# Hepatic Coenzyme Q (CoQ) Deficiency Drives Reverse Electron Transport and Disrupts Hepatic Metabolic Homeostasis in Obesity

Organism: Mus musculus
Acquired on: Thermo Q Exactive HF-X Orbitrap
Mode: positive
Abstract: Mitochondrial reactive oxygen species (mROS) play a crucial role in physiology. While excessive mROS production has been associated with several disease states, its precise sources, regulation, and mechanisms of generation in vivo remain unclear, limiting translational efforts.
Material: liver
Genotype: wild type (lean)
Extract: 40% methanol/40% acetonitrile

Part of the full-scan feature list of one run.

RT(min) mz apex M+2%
5.32 159.970 6.9e4 -
5.32 378.960 6.4e4 -
5.32 162.929 5.3e4 -
5.32 268.893 5.1e4 -
5.32 96.958 4.6e4 -
5.32 202.180 4.5e4 -
5.32 462.959 4.3e4 -
5.32 456.942 3.8e4 -
5.32 204.016 3.7e4 -
5.32 193.131 3.7e4 -
5.32 281.952 3.2e4 -
5.32 460.963 2.9e4 -
5.32 140.033 2.9e4 -
5.32 102.969 2.9e4 -
5.32 257.960 2.2e4 -
5.32 276.940 2.1e4 -
5.32 100.076 1.8e4 -
5.34 157.975 1.9e5 -
5.34 97.992 1.3e5 -
5.34 148.035 1.2e5 -
5.34 274.975 7.2e4 -
5.34 298.953 6.8e4 -
5.34 188.128 5.9e4 -
5.34 253.176 5.4e4 -
5.34 185.959 3.2e4 -
5.34 339.971 3.2e4 -
5.34 280.954 3.1e4 -
5.34 274.941 2.6e4 -
5.34 257.968 1.9e4 -
5.37 216.055 1.5e5 -
5.37 141.066 1.4e5 -
5.37 238.036 1.2e5 -
5.37 320.039 9.4e4 -
5.37 233.063 9.0e4 -
5.37 240.181 5.6e4 -
5.37 202.039 5.0e4 -
5.37 284.207 4.6e4 -
5.37 84.081 4.3e4 -
5.37 257.081 4.3e4 -
5.37 176.140 3.0e4 -
